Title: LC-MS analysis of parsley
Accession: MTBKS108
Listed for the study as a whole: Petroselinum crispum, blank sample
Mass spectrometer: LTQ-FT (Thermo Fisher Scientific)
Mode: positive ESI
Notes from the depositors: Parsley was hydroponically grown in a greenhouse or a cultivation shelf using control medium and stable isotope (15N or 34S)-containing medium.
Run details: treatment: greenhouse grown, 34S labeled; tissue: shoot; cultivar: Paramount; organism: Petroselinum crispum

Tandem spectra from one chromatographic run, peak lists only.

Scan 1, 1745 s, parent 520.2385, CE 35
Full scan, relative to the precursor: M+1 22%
164.9962 [41%]; 166.0536 [100%]; 298.2227 [7%]; 401.8882 [14%]; 502.0893 [5%]; 503.2022 [5%]

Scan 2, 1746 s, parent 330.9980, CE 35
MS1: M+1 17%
164.0920 [4%]; 169.1165 [10%]; 181.9025 [11%]; 213.0389 [17%]; 225.0656 [4%]; 241.0817 [4%];
249.1902 [6%]; 252.8795 [9%]; 285.1082 [4%]; 289.9642 [100%]; 312.2435 [40%]; 313.1823 [28%];
314.2041 [6%]

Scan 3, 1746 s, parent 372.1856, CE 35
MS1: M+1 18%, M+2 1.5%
114.9036 [4%]; 164.1155 [7%]; 165.2075 [26%]; 208.1026 [8%]; 211.1905 [59%]; 213.0421 [4%];
231.0710 [6%]; 235.0880 [9%]; 236.7901 [4%]; 240.8235 [13%]; 255.0688 [35%]; 268.1317 [11%];
270.9742 [16%]; 277.1583 [8%]; 283.3253 [14%]; 286.1858 [9%]; 289.3016 [5%]; 290.0665 [5%];
292.1605 [10%]; 294.9916 [27%]; 296.2048 [18%]; 310.3553 [7%]; 311.1288 [23%]; 314.2102 [6%];
320.8072 [4%]; 323.1102 [9%]; 329.1242 [8%]; 340.3344 [10%]; 342.9500 [7%]; 347.9700 [10%];
355.2312 [100%]; 355.9521 [4%]; 363.8799 [87%]

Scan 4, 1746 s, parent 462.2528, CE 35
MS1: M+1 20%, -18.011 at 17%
166.0079 [32%]; 195.0662 [9%]; 218.9636 [73%]; 236.8161 [12%]; 345.1051 [12%]; 363.1219 [16%];
380.9964 [39%]; 426.2905 [7%]; 444.2455 [100%]

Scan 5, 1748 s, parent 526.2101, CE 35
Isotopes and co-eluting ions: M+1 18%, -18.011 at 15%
166.0843 [14%]; 244.0619 [7%]; 269.0486 [6%]; 271.0253 [8%]; 286.2424 [7%]; 329.1182 [6%];
343.9645 [4%]; 345.3317 [8%]; 346.2927 [7%]; 349.2308 [59%]; 350.3483 [100%]; 358.8294 [9%];
361.1113 [12%]; 364.2309 [5%]; 374.1509 [18%]; 374.8038 [5%]; 408.2600 [34%]; 438.0165 [28%];
440.2435 [12%]; 451.1511 [7%]; 452.1050 [9%]; 477.3112 [6%]; 481.1252 [10%]; 481.9371 [6%];
482.5460 [8%]; 489.6511 [7%]; 490.3538 [12%]; 495.8272 [7%]; 508.3792 [54%]; 509.2962 [12%];
517.3958 [5%]

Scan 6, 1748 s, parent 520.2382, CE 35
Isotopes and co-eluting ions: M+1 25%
164.9995 [18%]; 166.1004 [100%]; 298.1273 [5%]; 402.2308 [5%]

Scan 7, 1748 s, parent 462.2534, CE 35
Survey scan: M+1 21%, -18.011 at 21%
166.0398 [56%]; 195.1155 [9%]; 219.0136 [83%]; 345.2283 [13%]; 363.0853 [11%]; 381.0846 [36%];
426.2018 [9%]; 444.2478 [100%]

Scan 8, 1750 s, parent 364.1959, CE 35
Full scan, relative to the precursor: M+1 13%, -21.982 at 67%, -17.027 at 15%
116.0942 [10%]; 120.0624 [6%]; 151.9638 [5%]; 163.0280 [4%]; 167.1812 [12%]; 175.0962 [12%];
184.9949 [64%]; 202.1280 [100%]; 217.1241 [19%]; 261.7797 [11%]; 264.0474 [5%]; 275.9120 [7%];
282.9343 [7%]; 297.8100 [6%]; 304.0776 [36%]; 311.0318 [6%]; 318.0082 [8%]; 318.8249 [19%];
320.2246 [16%]; 335.7777 [4%]; 337.2369 [5%]; 346.3950 [77%]; 347.2637 [10%]

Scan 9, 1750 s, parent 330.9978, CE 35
117.9589 [4%]; 149.9854 [7%]; 151.0583 [5%]; 168.0502 [12%]; 169.0633 [14%]; 182.1677 [5%];
185.1122 [7%]; 213.0103 [32%]; 214.1225 [6%]; 216.0887 [4%]; 249.1622 [4%]; 252.8765 [14%];
255.1229 [12%]; 259.9975 [8%]; 272.0815 [6%]; 284.2070 [6%]; 287.3301 [6%]; 289.7858 [100%];
295.2223 [10%]; 312.1509 [72%]; 313.1791 [52%]; 314.0731 [7%]; 321.6817 [4%]

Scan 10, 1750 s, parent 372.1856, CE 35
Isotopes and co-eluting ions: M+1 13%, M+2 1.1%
135.8336 [5%]; 147.8159 [6%]; 164.8177 [14%]; 167.0775 [4%]; 210.0414 [17%]; 211.1428 [19%];
222.9449 [8%]; 255.1139 [6%]; 266.3193 [4%]; 283.2328 [12%]; 286.9465 [8%]; 291.9994 [8%];
295.0038 [15%]; 296.1635 [48%]; 307.2053 [20%]; 311.1474 [8%]; 312.1537 [9%]; 323.2967 [5%];
324.7650 [5%]; 331.2775 [7%]; 332.0229 [5%]; 336.9131 [11%]; 340.9633 [21%]; 345.8529 [12%];
350.0998 [9%]; 354.9686 [100%]; 355.8949 [25%]; 356.7278 [6%]; 358.2657 [6%]; 364.0513 [58%]

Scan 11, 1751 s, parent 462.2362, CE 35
166.0202 [67%]; 195.0532 [6%]; 219.0137 [78%]; 236.9552 [7%]; 345.1041 [14%]; 363.1210 [14%];
381.1410 [27%]; 426.3064 [7%]; 444.2158 [100%]

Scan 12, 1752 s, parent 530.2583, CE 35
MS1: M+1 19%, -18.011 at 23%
165.9773 [100%]; 166.9917 [16%]; 399.3483 [4%]; 511.9814 [27%]

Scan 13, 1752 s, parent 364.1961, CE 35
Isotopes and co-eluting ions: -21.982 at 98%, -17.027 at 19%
120.0386 [9%]; 167.1301 [19%]; 172.8388 [6%]; 185.1767 [50%]; 202.1521 [100%]; 226.1384 [13%];
230.8254 [9%]; 235.1438 [7%]; 250.1924 [5%]; 277.9553 [18%]; 287.9040 [5%]; 289.0761 [4%];
302.1815 [8%]; 304.1430 [14%]; 320.0535 [17%]; 326.6696 [7%]; 328.3593 [17%]; 331.6995 [7%];
336.0382 [9%]; 337.0254 [5%]; 346.2331 [65%]; 347.3150 [11%]; 354.8421 [14%]

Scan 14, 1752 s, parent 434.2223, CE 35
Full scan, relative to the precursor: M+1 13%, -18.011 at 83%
219.0618 [33%]; 236.2822 [5%]; 237.0345 [9%]; 345.2461 [10%]; 363.0395 [18%]; 380.4158 [9%];
381.1125 [100%]; 416.2335 [32%]

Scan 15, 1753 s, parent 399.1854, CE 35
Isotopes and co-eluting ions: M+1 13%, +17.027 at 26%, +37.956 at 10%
132.8332 [6%]; 227.1328 [6%]; 236.0440 [7%]; 237.2084 [25%]; 262.7466 [7%]; 266.7819 [22%];
270.2036 [6%]; 285.2464 [6%]; 309.1806 [14%]; 327.1492 [6%]; 340.1956 [5%]; 345.2650 [6%];
353.3656 [5%]; 354.1430 [5%]; 355.0748 [11%]; 359.2417 [5%]; 362.8110 [4%]; 371.3098 [6%];
381.1754 [100%]; 382.1518 [17%]; 390.2777 [11%]; 391.1514 [6%]

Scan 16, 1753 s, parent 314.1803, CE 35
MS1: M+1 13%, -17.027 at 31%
134.8602 [14%]; 271.2024 [5%]; 296.7581 [100%]; 300.1247 [4%]

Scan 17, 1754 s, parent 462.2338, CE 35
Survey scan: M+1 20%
165.9730 [70%]; 195.1370 [8%]; 218.9834 [68%]; 345.0474 [12%]; 362.9588 [13%]; 380.9847 [32%];
426.3467 [8%]; 444.2870 [100%]

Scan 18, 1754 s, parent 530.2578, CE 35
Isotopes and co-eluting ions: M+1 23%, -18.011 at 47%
165.9413 [100%]; 167.0467 [10%]; 512.0192 [33%]

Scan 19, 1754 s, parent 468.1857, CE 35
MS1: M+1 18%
162.9619 [4%]; 166.1209 [100%]; 265.2786 [4%]; 271.0319 [7%]; 289.0290 [9%]; 306.1738 [10%];
350.2113 [10%]; 393.1672 [9%]; 414.3517 [9%]; 432.2537 [4%]; 450.1844 [17%]; 459.1419 [6%]

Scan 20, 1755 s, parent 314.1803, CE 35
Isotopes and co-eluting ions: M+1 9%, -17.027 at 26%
135.0612 [18%]; 136.1372 [6%]; 168.1409 [5%]; 254.2753 [8%]; 266.2366 [5%]; 271.2208 [9%];
286.3228 [22%]; 296.2748 [100%]; 297.0397 [90%]; 300.0493 [4%]; 304.7858 [4%]; 305.8758 [6%]

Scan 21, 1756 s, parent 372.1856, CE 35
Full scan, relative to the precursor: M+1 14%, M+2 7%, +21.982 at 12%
165.0657 [100%]; 192.2006 [6%]; 210.0761 [35%]; 222.7749 [7%]; 294.9119 [23%]; 311.8249 [6%];
326.9012 [40%]; 353.3906 [6%]; 354.2124 [21%]; 355.0128 [14%]

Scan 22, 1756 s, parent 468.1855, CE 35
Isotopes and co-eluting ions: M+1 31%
133.9626 [4%]; 163.0255 [6%]; 166.0440 [100%]; 270.2486 [14%]; 271.1323 [4%]; 288.9565 [15%];
306.1063 [10%]; 316.7919 [7%]; 321.2000 [5%]; 339.0602 [6%]; 390.2505 [6%]; 432.2786 [10%];
450.2346 [11%]; 459.3160 [5%]

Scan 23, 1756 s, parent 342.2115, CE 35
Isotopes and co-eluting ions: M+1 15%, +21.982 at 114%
134.9587 [100%]; 180.0979 [8%]; 297.0252 [16%]; 324.2798 [20%]

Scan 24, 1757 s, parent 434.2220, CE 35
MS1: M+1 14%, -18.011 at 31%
219.0692 [27%]; 236.8232 [9%]; 345.1087 [7%]; 362.9602 [11%]; 381.0230 [100%]; 416.2097 [27%]

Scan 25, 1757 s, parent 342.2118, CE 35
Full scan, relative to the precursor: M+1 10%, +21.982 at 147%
117.1042 [10%]; 134.9601 [100%]; 179.9630 [9%]; 261.1379 [4%]; 295.9258 [5%]; 296.9617 [36%];
314.2753 [8%]; 324.2182 [18%]; 325.0763 [7%]

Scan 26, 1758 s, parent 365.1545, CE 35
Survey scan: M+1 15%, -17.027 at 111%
158.0083 [11%]; 185.0279 [5%]; 202.9589 [6%]; 227.1968 [12%]; 268.0685 [9%]; 311.2493 [5%];
329.1258 [13%]; 329.9815 [4%]; 347.3484 [74%]; 348.1260 [100%]

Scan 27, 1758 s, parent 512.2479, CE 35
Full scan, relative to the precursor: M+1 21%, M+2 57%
166.0148 [100%]; 380.2170 [4%]

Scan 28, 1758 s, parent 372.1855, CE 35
160.1078 [6%]; 164.9608 [100%]; 166.1134 [4%]; 210.0476 [25%]; 258.7857 [10%]; 294.9621 [19%];
326.7678 [45%]; 327.7406 [8%]; 337.0005 [4%]; 353.9909 [27%]; 354.9870 [6%]

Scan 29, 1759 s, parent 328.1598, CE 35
130.9287 [5%]; 148.9307 [20%]; 292.3387 [5%]; 293.0323 [8%]; 310.1183 [100%]; 310.9936 [5%]

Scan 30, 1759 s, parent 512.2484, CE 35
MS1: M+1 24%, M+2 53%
166.0497 [100%]; 494.2224 [4%]

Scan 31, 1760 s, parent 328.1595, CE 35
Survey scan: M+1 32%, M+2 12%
130.9243 [4%]; 148.9474 [20%]; 292.2048 [4%]; 292.8984 [13%]; 310.1663 [100%]

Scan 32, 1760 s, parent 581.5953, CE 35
239.1335 [100%]; 240.1432 [64%]; 402.0559 [5%]; 419.2507 [5%]; 562.7321 [5%]

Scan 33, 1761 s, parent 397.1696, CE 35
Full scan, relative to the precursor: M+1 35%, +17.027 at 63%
115.9231 [5%]; 201.2147 [5%]; 223.0595 [6%]; 229.2030 [7%]; 232.1579 [8%]; 234.0312 [8%];
235.1230 [23%]; 238.9201 [6%]; 247.2529 [4%]; 266.0367 [8%]; 268.1151 [40%]; 270.2203 [6%];
271.2772 [10%]; 280.7293 [5%]; 282.0343 [6%]; 283.1978 [8%]; 292.1131 [4%]; 304.8023 [18%];
317.0140 [4%]; 325.1416 [13%]; 332.1577 [8%]; 335.3519 [6%]; 337.8918 [14%]; 352.6520 [7%];
361.8227 [5%]; 364.0980 [8%]; 365.0921 [9%]; 369.3647 [15%]; 375.9378 [9%]; 379.0712 [100%];
380.2353 [29%]; 385.0226 [13%]; 388.2239 [12%]

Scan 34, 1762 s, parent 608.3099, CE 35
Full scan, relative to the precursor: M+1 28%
239.1977 [100%]

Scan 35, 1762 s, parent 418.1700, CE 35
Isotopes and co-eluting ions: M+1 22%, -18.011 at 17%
148.0171 [5%]; 238.0718 [100%]; 256.1636 [4%]; 285.9052 [6%]; 400.2119 [15%]

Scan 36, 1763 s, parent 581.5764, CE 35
239.0816 [100%]; 240.1044 [70%]; 401.9270 [10%]

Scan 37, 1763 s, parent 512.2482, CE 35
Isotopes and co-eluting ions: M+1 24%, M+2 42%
157.0355 [8%]; 166.0061 [100%]; 166.9086 [21%]; 167.8254 [4%]; 168.9722 [6%]; 183.1263 [8%];
187.0228 [12%]; 220.1742 [11%]; 252.9966 [6%]; 304.6763 [5%]; 321.2266 [5%]; 334.0792 [10%];
352.2569 [9%]; 367.0833 [7%]; 381.0482 [4%]; 382.2969 [25%]; 396.2306 [4%]; 449.0873 [10%];
466.0364 [5%]; 468.4274 [10%]; 490.3383 [8%]; 496.2313 [25%]; 502.5761 [11%]

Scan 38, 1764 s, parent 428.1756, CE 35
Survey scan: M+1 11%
144.8611 [5%]; 266.2672 [6%]; 302.8091 [5%]; 320.0487 [14%]; 320.8928 [100%]; 338.3243 [25%];
339.0538 [95%]; 356.2596 [5%]

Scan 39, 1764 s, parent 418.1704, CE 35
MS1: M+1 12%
148.0014 [6%]; 238.0525 [100%]; 256.1340 [5%]; 286.0739 [9%]; 400.1209 [13%]

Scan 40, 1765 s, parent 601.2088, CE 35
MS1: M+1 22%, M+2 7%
182.8689 [7%]; 258.0697 [16%]; 303.9431 [8%]; 326.2273 [5%]; 327.2126 [6%]; 355.9722 [6%];
365.0848 [8%]; 393.0204 [4%]; 399.8463 [6%]; 401.8513 [5%]; 404.1390 [5%]; 434.2641 [10%];
439.4061 [52%]; 440.1823 [100%]; 443.9476 [10%]; 449.8505 [7%]; 455.3113 [8%]; 456.2758 [9%];
457.2050 [8%]; 467.1100 [6%]; 470.3402 [6%]; 472.9607 [9%]; 479.0786 [5%]; 483.8116 [14%];
485.0920 [5%]; 486.3759 [10%]; 512.2590 [7%]; 516.4747 [10%]; 537.2064 [11%]; 539.9918 [26%];
555.2097 [6%]; 559.4752 [6%]; 566.0801 [20%]; 584.0266 [83%]; 585.2420 [30%]; 593.6074 [10%]
